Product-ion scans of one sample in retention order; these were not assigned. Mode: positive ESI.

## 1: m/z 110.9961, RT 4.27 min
62.929 / 100
64.927 / 41
65.038 / 13
67.054 / 37
69.069 / 23
70.065 / 42
71.049 / 19
71.086 / 16
73.028 / 25
77.038 / 39
79.054 / 24
80.053 / 15
81.069 / 21
87.043 / 28
88.075 / 14
89.059 / 77
90.976 / 11
91.054 / 17
93.068 / 14
95.084 / 25
105.068 / 14
107.084 / 22

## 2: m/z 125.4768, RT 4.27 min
62.929 / 100
64.927 / 38
65.038 / 18
67.054 / 41
69.070 / 24
70.064 / 42
71.048 / 19
71.085 / 11
73.028 / 28
77.038 / 36
79.053 / 22
80.053 / 12
81.069 / 31
87.043 / 25
88.075 / 12
89.059 / 81
91.053 / 20
93.069 / 20
95.085 / 19
105.069 / 12
107.085 / 17
121.099 / 11

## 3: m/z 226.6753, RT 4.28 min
62.929 / 100
64.926 / 42
65.038 / 15
67.054 / 25
69.069 / 15
70.065 / 40
71.049 / 19
73.028 / 30
77.038 / 33
79.053 / 26
80.053 / 17
81.069 / 18
83.084 / 15
87.044 / 38
88.076 / 19
89.059 / 73
91.054 / 27
93.069 / 14
95.085 / 19
105.069 / 14
107.085 / 21
133.084 / 20

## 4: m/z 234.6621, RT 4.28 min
62.928 / 100
64.927 / 38
67.054 / 25
69.069 / 19
70.064 / 41
71.049 / 21
71.085 / 12
73.028 / 19
73.064 / 21
77.038 / 32
79.054 / 25
80.052 / 13
81.069 / 25
87.043 / 32
88.075 / 13
89.059 / 70
91.054 / 26
93.069 / 19
95.085 / 16
105.069 / 12
107.084 / 16
133.086 / 24

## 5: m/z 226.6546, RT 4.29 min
62.922 / 100
64.920 / 47
65.031 / 15
67.047 / 33
69.063 / 24
70.058 / 37
71.042 / 21
73.021 / 28
73.057 / 13
77.031 / 35
79.046 / 24
80.045 / 14
81.062 / 22
87.035 / 32
89.051 / 90
91.045 / 26
93.059 / 17
95.075 / 22
107.075 / 17
109.089 / 15
133.073 / 23
135.103 / 16

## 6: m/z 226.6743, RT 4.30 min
62.929 / 100
64.926 / 36
65.039 / 11
67.054 / 23
69.069 / 15
70.065 / 33
71.049 / 21
73.028 / 18
77.038 / 39
79.054 / 23
80.053 / 13
81.069 / 16
83.084 / 12
87.044 / 33
88.075 / 12
89.059 / 68
91.054 / 23
93.069 / 17
95.084 / 20
105.068 / 13
107.084 / 13
133.085 / 20

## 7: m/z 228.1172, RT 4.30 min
62.928 / 100
64.927 / 40
65.038 / 15
67.053 / 34
69.070 / 17
70.064 / 43
71.048 / 14
71.084 / 13
73.028 / 30
73.065 / 12
77.038 / 44
79.053 / 25
80.052 / 14
81.069 / 26
87.044 / 35
89.060 / 73
90.976 / 14
91.053 / 25
93.069 / 13
95.085 / 22
107.084 / 23
133.085 / 23

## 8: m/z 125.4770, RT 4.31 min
62.929 / 100
64.927 / 38
65.038 / 15
67.054 / 22
69.069 / 22
70.065 / 26
71.049 / 15
71.085 / 13
73.028 / 22
77.038 / 39
79.053 / 20
80.052 / 12
81.069 / 20
87.044 / 31
89.059 / 75
90.976 / 13
91.053 / 24
93.069 / 20
95.084 / 18
105.069 / 12
107.085 / 18
119.085 / 12

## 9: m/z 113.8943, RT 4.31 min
62.925 / 100
64.923 / 34
65.034 / 11
67.050 / 27
69.066 / 23
70.061 / 26
71.045 / 19
71.081 / 13
73.024 / 17
77.034 / 28
79.049 / 19
80.048 / 10
81.064 / 19
83.045 / 10
83.080 / 15
87.039 / 32
89.054 / 68
91.048 / 17
93.064 / 21
95.080 / 17
105.063 / 13
107.079 / 22

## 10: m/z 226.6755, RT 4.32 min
62.928 / 100
64.927 / 35
67.054 / 28
69.069 / 18
70.064 / 35
71.049 / 23
73.028 / 29
77.038 / 38
79.053 / 18
80.053 / 16
81.069 / 21
83.085 / 11
87.043 / 25
88.075 / 17
89.059 / 65
91.053 / 29
93.069 / 20
95.085 / 21
105.069 / 12
107.084 / 17
133.085 / 16
135.116 / 15

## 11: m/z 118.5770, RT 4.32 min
62.928 / 100
64.927 / 40
65.038 / 16
67.054 / 26
69.069 / 18
70.065 / 29
71.048 / 13
71.085 / 12
73.028 / 21
77.038 / 28
79.053 / 20
80.052 / 12
81.070 / 27
87.044 / 24
88.075 / 11
89.059 / 69
91.053 / 35
93.069 / 16
95.085 / 16
99.043 / 11
105.069 / 11
107.084 / 19

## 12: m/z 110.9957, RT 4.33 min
62.928 / 100
64.926 / 35
65.038 / 10
67.054 / 35
69.069 / 18
70.065 / 31
71.048 / 14
73.028 / 25
73.064 / 8
77.038 / 27
79.054 / 21
80.053 / 10
81.069 / 16
87.043 / 22
89.059 / 77
91.054 / 15
93.069 / 15
94.064 / 10
95.085 / 16
105.069 / 8
107.085 / 14
109.099 / 9

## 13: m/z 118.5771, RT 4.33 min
62.929 / 100
64.927 / 39
65.038 / 12
67.054 / 27
69.069 / 20
70.065 / 29
71.049 / 12
71.085 / 11
73.028 / 30
77.038 / 33
79.054 / 17
80.054 / 14
81.069 / 23
87.044 / 25
88.075 / 11
89.059 / 59
90.977 / 10
91.054 / 25
93.069 / 19
95.085 / 17
105.070 / 13
107.084 / 11

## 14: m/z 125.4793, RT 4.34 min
62.929 / 100
64.927 / 44
65.038 / 10
67.054 / 28
69.069 / 18
70.065 / 29
71.049 / 14
71.085 / 11
73.028 / 19
77.038 / 32
79.054 / 16
80.052 / 19
81.070 / 23
87.043 / 24
89.059 / 75
90.975 / 11
91.053 / 24
93.068 / 11
95.085 / 16
97.063 / 10
107.085 / 12
123.080 / 12

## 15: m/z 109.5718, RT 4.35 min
62.929 / 100
64.926 / 42
67.053 / 18
69.069 / 19
70.065 / 29
71.049 / 11
73.028 / 19
73.065 / 10
77.038 / 35
79.053 / 23
80.054 / 11
81.069 / 16
83.085 / 12
87.044 / 28
88.075 / 9
89.059 / 73
90.977 / 9
91.053 / 27
93.069 / 13
95.085 / 17
105.069 / 13
107.084 / 22

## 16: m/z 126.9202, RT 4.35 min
62.928 / 100
64.927 / 54
65.038 / 15
67.053 / 34
69.070 / 16
70.065 / 31
71.049 / 21
73.028 / 30
77.038 / 32
79.054 / 26
80.053 / 14
81.069 / 29
83.084 / 12
87.043 / 35
89.060 / 90
91.054 / 30
93.068 / 17
95.085 / 20
99.044 / 12
105.069 / 12
107.084 / 20
109.100 / 11

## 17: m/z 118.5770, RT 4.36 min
62.928 / 100
64.927 / 32
67.053 / 21
69.070 / 17
70.065 / 24
71.048 / 16
73.028 / 17
73.064 / 11
77.038 / 35
79.054 / 17
81.070 / 25
87.044 / 21
88.075 / 11
89.059 / 60
90.976 / 9
91.053 / 20
93.069 / 18
94.064 / 10
95.084 / 15
99.042 / 10
105.068 / 9
109.100 / 10

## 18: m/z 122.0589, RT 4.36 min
62.929 / 100
64.927 / 50
65.038 / 13
67.053 / 24
69.070 / 21
70.065 / 27
71.048 / 19
73.028 / 27
73.064 / 13
77.038 / 31
79.054 / 24
80.051 / 18
81.069 / 26
87.043 / 28
89.059 / 77
91.054 / 25
93.069 / 20
94.065 / 10
95.084 / 15
107.084 / 13
109.100 / 10
119.084 / 12

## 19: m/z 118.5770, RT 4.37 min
62.928 / 100
64.927 / 38
65.038 / 14
67.054 / 22
69.069 / 14
70.065 / 26
71.048 / 14
71.085 / 9
73.028 / 22
77.038 / 30
79.053 / 23
80.054 / 12
81.070 / 25
87.044 / 22
89.059 / 79
90.975 / 11
91.053 / 24
93.070 / 17
95.084 / 17
105.068 / 17
107.085 / 13
113.058 / 8

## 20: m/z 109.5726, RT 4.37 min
62.928 / 100
64.927 / 35
65.038 / 10
67.054 / 19
69.069 / 18
70.065 / 33
71.048 / 19
73.028 / 29
73.064 / 10
77.038 / 27
79.054 / 23
80.053 / 12
81.069 / 16
83.085 / 10
87.044 / 27
89.059 / 66
91.053 / 28
93.068 / 15
95.085 / 14
97.065 / 8
101.059 / 9
107.084 / 13

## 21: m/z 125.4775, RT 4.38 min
62.928 / 100
64.927 / 44
67.054 / 25
69.069 / 14
70.064 / 27
71.049 / 10
73.028 / 24
73.064 / 14
77.038 / 29
79.053 / 19
80.053 / 17
81.069 / 18
83.048 / 9
87.043 / 23
89.059 / 75
90.977 / 10
91.054 / 21
93.069 / 15
95.085 / 15
105.070 / 10
107.084 / 11
123.081 / 10

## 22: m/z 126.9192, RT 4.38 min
62.928 / 100
64.927 / 46
65.039 / 13
67.054 / 27
69.069 / 22
70.065 / 33
71.049 / 14
73.028 / 24
73.064 / 10
77.038 / 44
79.054 / 24
80.053 / 17
81.069 / 19
83.085 / 11
87.043 / 40
88.075 / 13
89.059 / 85
90.976 / 10
91.053 / 30
93.069 / 18
107.085 / 13
119.084 / 11

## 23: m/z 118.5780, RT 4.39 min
62.929 / 100
64.927 / 39
65.038 / 12
67.054 / 22
69.069 / 27
70.065 / 33
71.049 / 16
71.085 / 10
73.028 / 29
77.037 / 31
79.053 / 16
80.051 / 13
81.069 / 22
83.085 / 11
87.043 / 26
89.059 / 76
91.054 / 26
93.069 / 19
95.085 / 16
105.069 / 11
107.085 / 17
109.101 / 10

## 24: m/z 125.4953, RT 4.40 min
62.929 / 100
64.926 / 38
65.038 / 13
67.053 / 31
69.069 / 18
70.065 / 30
71.049 / 13
73.028 / 24
73.064 / 10
77.038 / 28
79.053 / 18
80.052 / 13
81.069 / 19
87.043 / 27
89.059 / 57
90.976 / 10
91.053 / 21
93.069 / 13
95.085 / 16
99.043 / 9
107.085 / 8
109.100 / 11

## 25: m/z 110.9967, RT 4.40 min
62.928 / 100
64.927 / 46
65.038 / 17
67.053 / 26
69.070 / 17
70.064 / 22
71.048 / 24
73.028 / 25
77.038 / 29
79.054 / 23
80.052 / 12
81.069 / 19
83.085 / 10
87.043 / 29
89.059 / 81
90.976 / 12
91.053 / 23
93.070 / 24
95.085 / 12
97.064 / 10
105.069 / 16
107.083 / 12

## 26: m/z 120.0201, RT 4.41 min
62.928 / 100
64.926 / 50
65.038 / 10
67.054 / 24
69.070 / 17
70.065 / 23
71.048 / 12
73.028 / 22
77.038 / 40
79.053 / 23
80.052 / 14
81.069 / 18
83.085 / 12
87.043 / 27
88.074 / 11
89.059 / 71
91.053 / 25
93.069 / 12
95.084 / 13
105.069 / 10
106.064 / 9
107.085 / 12

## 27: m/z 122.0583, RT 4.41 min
62.929 / 100
64.927 / 38
65.038 / 11
67.053 / 36
68.049 / 9
69.069 / 21
70.065 / 26
71.048 / 12
73.028 / 27
73.064 / 11
77.038 / 33
79.053 / 17
80.052 / 12
81.069 / 15
83.085 / 10
87.043 / 34
89.059 / 59
91.053 / 21
93.069 / 11
95.085 / 24
105.068 / 11
107.085 / 10

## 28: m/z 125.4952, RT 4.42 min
62.928 / 100
64.927 / 47
65.038 / 14
67.054 / 30
69.069 / 14
70.065 / 24
71.049 / 19
73.027 / 24
73.065 / 10
77.038 / 40
79.054 / 23
81.069 / 16
87.043 / 26
88.075 / 12
89.059 / 73
91.053 / 18
93.069 / 13
95.084 / 15
105.069 / 13
107.084 / 11
109.100 / 13
119.084 / 13

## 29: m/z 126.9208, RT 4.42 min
62.929 / 100
64.927 / 42
65.038 / 13
67.054 / 26
69.070 / 20
70.065 / 35
71.049 / 17
73.028 / 27
77.038 / 38
79.053 / 22
80.053 / 15
81.069 / 25
83.084 / 10
87.044 / 28
89.059 / 77
91.054 / 24
93.069 / 16
95.086 / 12
105.068 / 11
107.085 / 13
119.085 / 12
123.080 / 11

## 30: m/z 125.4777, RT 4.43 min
62.928 / 100
64.926 / 43
65.039 / 11
67.053 / 31
69.069 / 13
70.065 / 22
71.048 / 22
73.027 / 23
73.064 / 10
77.038 / 30
79.053 / 29
80.052 / 12
81.069 / 18
83.049 / 10
87.043 / 23
88.075 / 11
89.059 / 69
90.976 / 15
91.054 / 23
93.068 / 17
95.084 / 10
105.069 / 9

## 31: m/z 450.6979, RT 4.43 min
62.929 / 100
64.927 / 40
65.038 / 14
67.053 / 25
69.069 / 18
70.065 / 23
71.049 / 18
73.028 / 17
77.038 / 28
79.053 / 17
80.054 / 14
81.069 / 19
83.085 / 11
87.043 / 25
88.075 / 11
89.059 / 79
91.054 / 24
93.069 / 15
95.085 / 15
105.069 / 11
107.085 / 11
133.085 / 21

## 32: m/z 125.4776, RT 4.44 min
62.928 / 100
64.926 / 45
65.039 / 14
67.053 / 26
69.069 / 22
70.064 / 30
71.048 / 12
73.027 / 24
73.065 / 11
77.038 / 35
79.053 / 23
80.054 / 19
81.069 / 20
87.043 / 33
88.075 / 11
89.059 / 71
90.976 / 12
91.053 / 24
93.070 / 14
105.069 / 11
107.084 / 12
123.079 / 14

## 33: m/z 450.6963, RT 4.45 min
62.928 / 100
64.927 / 53
67.054 / 31
69.070 / 19
70.065 / 26
71.048 / 24
73.027 / 27
73.064 / 13
77.038 / 30
79.054 / 20
80.053 / 19
81.069 / 32
87.044 / 30
89.059 / 84
91.054 / 27
93.069 / 17
95.085 / 15
99.044 / 12
105.069 / 14
107.084 / 11
133.085 / 25
159.064 / 12

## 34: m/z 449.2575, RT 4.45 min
62.928 / 100
64.926 / 36
67.054 / 20
69.070 / 15
70.065 / 22
71.048 / 20
73.028 / 25
77.038 / 30
79.054 / 20
80.054 / 11
81.070 / 19
83.084 / 9
87.043 / 20
88.075 / 9
89.059 / 60
90.975 / 9
91.053 / 23
93.070 / 13
95.085 / 12
121.098 / 9
123.079 / 11
133.085 / 13

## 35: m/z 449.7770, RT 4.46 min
62.929 / 100
64.927 / 46
65.037 / 14
67.054 / 28
69.069 / 20
70.065 / 33
71.049 / 17
73.028 / 24
77.038 / 32
79.054 / 25
80.052 / 18
81.069 / 25
87.044 / 32
88.075 / 10
89.059 / 82
91.054 / 24
93.069 / 18
95.085 / 15
99.043 / 10
107.084 / 12
109.100 / 10
133.086 / 20

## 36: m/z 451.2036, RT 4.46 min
62.929 / 100
64.927 / 40
65.038 / 10
67.054 / 31
69.069 / 21
70.065 / 28
71.048 / 19
73.028 / 25
77.038 / 33
79.054 / 19
80.053 / 13
81.069 / 17
87.043 / 27
89.059 / 58
90.977 / 13
91.053 / 19
93.069 / 15
95.085 / 16
102.068 / 10
107.085 / 13
124.080 / 10
133.085 / 21

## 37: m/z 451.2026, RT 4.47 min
62.929 / 100
64.926 / 52
65.038 / 13
67.053 / 25
69.069 / 17
70.065 / 29
71.049 / 20
73.028 / 25
73.064 / 13
77.038 / 33
79.053 / 19
80.052 / 15
81.070 / 25
87.043 / 23
88.075 / 14
89.059 / 84
90.975 / 20
91.053 / 28
93.069 / 20
95.084 / 22
107.084 / 12
133.085 / 26

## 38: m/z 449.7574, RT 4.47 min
62.929 / 100
64.927 / 37
67.054 / 25
69.069 / 17
70.065 / 30
71.049 / 12
73.027 / 23
77.038 / 29
79.054 / 21
80.054 / 17
81.069 / 19
87.044 / 26
88.076 / 13
89.059 / 65
90.976 / 9
91.053 / 21
93.069 / 12
94.064 / 8
95.085 / 13
105.068 / 11
115.053 / 9
133.086 / 17

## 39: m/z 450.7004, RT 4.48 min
62.929 / 100
64.927 / 45
65.038 / 15
67.054 / 35
69.069 / 19
70.065 / 27
71.048 / 19
73.028 / 21
77.038 / 31
79.053 / 22
81.069 / 24
83.049 / 12
87.043 / 25
89.059 / 64
91.054 / 28
93.068 / 10
95.085 / 20
105.070 / 10
107.085 / 11
109.100 / 10
115.053 / 10
133.085 / 21

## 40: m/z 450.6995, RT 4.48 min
62.928 / 100
64.927 / 43
65.038 / 13
67.053 / 29
69.070 / 20
70.065 / 29
71.049 / 17
73.028 / 23
73.064 / 16
77.038 / 36
79.053 / 21
80.052 / 13
81.070 / 22
87.043 / 25
88.075 / 16
89.059 / 83
91.054 / 30
93.069 / 17
95.084 / 13
97.064 / 12
123.079 / 15
133.086 / 17

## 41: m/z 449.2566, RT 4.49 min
62.928 / 100
64.927 / 33
65.038 / 11
67.053 / 18
69.069 / 17
70.065 / 29
71.048 / 13
73.028 / 18
77.038 / 39
79.054 / 21
80.053 / 14
81.069 / 18
87.044 / 32
88.075 / 12
89.059 / 63
91.053 / 20
93.069 / 16
94.064 / 9
95.085 / 18
105.069 / 9
133.085 / 25
159.065 / 9

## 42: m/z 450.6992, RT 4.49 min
62.928 / 100
64.926 / 42
67.054 / 25
69.069 / 19
70.065 / 27
73.027 / 21
77.038 / 32
79.053 / 19
80.053 / 21
81.069 / 19
83.085 / 11
87.043 / 37
88.075 / 12
89.059 / 73
90.977 / 12
91.053 / 27
93.068 / 14
94.065 / 12
95.084 / 17
107.085 / 11
115.051 / 11
133.085 / 21

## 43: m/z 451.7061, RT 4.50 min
62.929 / 100
64.926 / 35
65.038 / 11
67.053 / 21
69.069 / 16
70.065 / 26
71.048 / 11
71.085 / 11
73.028 / 22
73.064 / 11
77.038 / 21
79.053 / 20
80.053 / 13
81.069 / 19
87.044 / 25
88.075 / 11
89.059 / 58
91.054 / 24
93.067 / 12
95.085 / 16
107.084 / 12
133.085 / 25

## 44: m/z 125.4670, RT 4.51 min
62.923 / 100
64.921 / 32
65.032 / 11
67.048 / 21
69.063 / 11
70.058 / 23
71.043 / 17
73.021 / 21
77.031 / 27
79.047 / 18
80.045 / 10
81.062 / 17
83.078 / 9
87.036 / 29
88.068 / 9
89.052 / 57
91.046 / 16
93.061 / 13
95.076 / 14
105.060 / 9
119.074 / 9
123.069 / 9

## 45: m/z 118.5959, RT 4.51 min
62.929 / 100
64.926 / 39
65.038 / 14
67.054 / 28
69.070 / 19
70.065 / 33
71.048 / 22
73.028 / 15
73.064 / 10
77.038 / 25
79.054 / 26
80.054 / 10
81.069 / 21
87.043 / 20
88.075 / 14
89.059 / 74
90.975 / 11
91.054 / 21
93.069 / 18
95.085 / 23
105.069 / 12
109.101 / 9

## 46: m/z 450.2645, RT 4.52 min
62.929 / 100
64.926 / 37
65.039 / 10
67.053 / 25
69.069 / 22
70.065 / 26
71.049 / 14
71.085 / 8
73.028 / 18
77.038 / 34
79.054 / 21
81.070 / 15
87.044 / 19
88.076 / 9
89.059 / 61
90.976 / 14
91.053 / 20
93.070 / 15
95.084 / 10
109.101 / 9
133.085 / 19
159.063 / 9

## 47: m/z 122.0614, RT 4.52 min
62.928 / 100
64.926 / 36
65.038 / 11
67.053 / 26
69.069 / 18
70.065 / 36
71.049 / 15
73.028 / 22
73.064 / 9
77.038 / 28
79.054 / 21
80.052 / 14
81.069 / 24
83.049 / 9
87.044 / 32
89.059 / 63
90.976 / 14
91.053 / 18
93.069 / 13
94.064 / 10
95.084 / 13
105.068 / 12

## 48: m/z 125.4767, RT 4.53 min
62.929 / 100
64.927 / 44
65.039 / 12
67.054 / 28
69.069 / 17
70.064 / 26
71.048 / 21
73.028 / 22
73.063 / 12
77.038 / 36
79.054 / 26
80.052 / 13
81.069 / 18
87.044 / 26
89.059 / 78
91.053 / 19
93.068 / 10
95.084 / 19
99.044 / 11
105.069 / 13
109.100 / 11
113.058 / 9

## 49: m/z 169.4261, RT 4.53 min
62.929 / 100
64.927 / 39
65.038 / 18
67.054 / 25
69.069 / 21
70.065 / 26
71.048 / 16
71.085 / 10
73.028 / 27
77.038 / 30
79.054 / 20
80.054 / 11
81.069 / 20
87.043 / 25
88.074 / 12
89.059 / 68
90.976 / 12
91.054 / 20
105.069 / 10
123.079 / 11
133.086 / 20
159.065 / 10

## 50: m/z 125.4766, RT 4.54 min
62.928 / 100
64.927 / 41
65.038 / 17
67.053 / 35
69.070 / 23
70.065 / 26
71.049 / 13
71.085 / 10
73.028 / 25
77.038 / 34
79.054 / 28
80.051 / 10
81.070 / 22
87.043 / 28
88.075 / 11
89.059 / 85
90.975 / 11
91.054 / 25
93.069 / 19
95.085 / 16
105.069 / 10
106.065 / 9

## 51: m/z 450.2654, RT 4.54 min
62.928 / 100
64.927 / 51
65.038 / 13
67.054 / 39
69.069 / 15
70.065 / 36
71.048 / 22
73.028 / 29
77.038 / 29
79.054 / 22
80.051 / 20
81.070 / 29
87.044 / 31
89.059 / 84
90.976 / 12
91.054 / 25
93.069 / 15
95.084 / 19
102.067 / 14
105.070 / 12
109.100 / 14
133.085 / 25

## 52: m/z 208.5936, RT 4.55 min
62.929 / 100
64.926 / 33
65.038 / 13
67.054 / 22
69.070 / 23
70.065 / 26
71.049 / 20
73.028 / 18
73.063 / 13
77.038 / 35
79.054 / 20
81.069 / 25
83.085 / 12
87.043 / 33
89.059 / 71
91.054 / 16
93.069 / 13
95.085 / 13
105.069 / 13
107.083 / 11
123.080 / 11
133.085 / 25

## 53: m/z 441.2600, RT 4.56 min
62.929 / 100
64.927 / 44
67.054 / 29
69.069 / 18
70.065 / 22
71.049 / 13
71.085 / 11
73.028 / 24
77.038 / 33
79.054 / 24
80.053 / 20
81.070 / 19
83.049 / 10
87.043 / 38
89.059 / 72
90.977 / 12
91.053 / 26
93.068 / 14
95.085 / 14
105.069 / 14
123.080 / 10
133.085 / 20

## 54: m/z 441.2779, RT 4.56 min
62.929 / 100
64.926 / 44
65.038 / 18
67.053 / 33
69.069 / 19
70.065 / 23
71.048 / 19
71.085 / 13
73.028 / 26
77.038 / 40
79.054 / 22
81.069 / 21
87.044 / 39
88.076 / 12
89.059 / 79
91.053 / 28
93.069 / 12
95.085 / 12
105.069 / 12
107.085 / 11
119.086 / 13
133.084 / 23

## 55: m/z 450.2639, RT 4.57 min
62.929 / 100
64.927 / 39
65.038 / 15
67.054 / 25
69.070 / 17
70.065 / 27
71.048 / 13
73.028 / 22
77.038 / 36
79.054 / 19
80.054 / 10
81.069 / 19
87.044 / 21
88.075 / 11
89.059 / 59
91.053 / 27
93.069 / 20
95.085 / 13
102.067 / 9
105.069 / 8
123.081 / 10
133.085 / 21

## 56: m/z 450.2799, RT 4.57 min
62.929 / 100
64.927 / 44
65.038 / 13
67.054 / 33
69.069 / 16
70.065 / 21
71.049 / 12
73.028 / 20
73.064 / 9
77.038 / 28
79.054 / 21
80.054 / 13
81.069 / 21
83.049 / 9
87.044 / 28
88.075 / 15
89.059 / 57
91.053 / 29
93.069 / 21
95.085 / 11
115.054 / 9
133.086 / 18

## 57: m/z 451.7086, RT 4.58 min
62.928 / 100
64.927 / 47
65.038 / 16
67.054 / 41
69.069 / 21
70.064 / 31
71.049 / 27
71.085 / 15
73.028 / 26
77.038 / 39
79.054 / 32
80.054 / 16
81.069 / 28
83.085 / 13
87.044 / 31
89.059 / 88
91.054 / 36
93.068 / 15
95.084 / 13
102.065 / 15
107.085 / 14
133.085 / 28

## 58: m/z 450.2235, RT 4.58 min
62.923 / 100
64.921 / 46
65.032 / 12
67.048 / 34
69.064 / 19
70.059 / 31
71.042 / 17
71.079 / 12
73.022 / 32
77.031 / 36
79.047 / 22
80.046 / 14
81.062 / 19
83.078 / 12
87.036 / 23
89.052 / 72
91.046 / 30
93.061 / 17
95.076 / 17
102.081 / 12
105.059 / 13
133.074 / 23

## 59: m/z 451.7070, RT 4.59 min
62.929 / 100
64.927 / 42
65.038 / 13
67.054 / 30
69.070 / 16
70.065 / 30
71.049 / 17
73.028 / 23
73.064 / 11
77.038 / 37
79.053 / 25
80.052 / 14
81.069 / 23
87.043 / 27
88.075 / 13
89.059 / 83
91.054 / 20
93.070 / 26
95.084 / 16
105.069 / 15
107.085 / 12
133.085 / 24

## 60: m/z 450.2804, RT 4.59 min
62.929 / 100
64.927 / 43
67.053 / 28
69.070 / 23
70.065 / 20
71.049 / 18
73.028 / 17
73.064 / 12
77.038 / 34
79.053 / 23
80.054 / 13
81.069 / 24
83.084 / 12
87.043 / 30
88.076 / 12
89.059 / 69
91.053 / 23
93.069 / 16
95.085 / 15
97.063 / 10
105.069 / 11
133.085 / 22

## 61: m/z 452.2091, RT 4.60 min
62.928 / 100
64.927 / 42
65.038 / 11
67.054 / 25
69.070 / 18
70.064 / 23
71.049 / 18
71.085 / 12
73.028 / 16
73.064 / 11
77.038 / 32
79.054 / 24
80.053 / 11
81.069 / 24
87.043 / 30
89.059 / 72
91.054 / 21
93.069 / 18
95.084 / 21
105.068 / 10
107.085 / 12
133.085 / 16

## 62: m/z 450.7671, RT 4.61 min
62.929 / 100
64.926 / 54
65.038 / 21
67.053 / 40
69.069 / 20
70.065 / 34
73.028 / 27
73.065 / 13
77.038 / 40
79.054 / 24
80.052 / 16
81.069 / 24
83.048 / 11
87.043 / 23
89.059 / 61
91.053 / 28
93.069 / 22
95.084 / 22
105.069 / 11
107.085 / 15
123.079 / 11
133.086 / 18

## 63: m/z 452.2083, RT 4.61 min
62.929 / 100
64.927 / 40
65.037 / 14
67.053 / 32
69.069 / 22
70.065 / 26
71.049 / 18
71.086 / 12
73.028 / 19
73.064 / 13
77.038 / 34
79.054 / 21
80.053 / 20
81.069 / 23
87.044 / 31
88.076 / 14
89.059 / 75
91.054 / 27
93.070 / 16
95.085 / 13
105.068 / 13
133.085 / 20

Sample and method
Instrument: 6540 Q-TOF LC/MS
Preparation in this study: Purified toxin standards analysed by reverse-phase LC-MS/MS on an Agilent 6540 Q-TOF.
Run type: standard
Material: azaspiracid AZA-8
Project: MetaboLights MTBLS599 - GNPS Marine toxins spectral database for dereplication purpose
Keywords: GNPS Metabolomics MetaboLights
Accession: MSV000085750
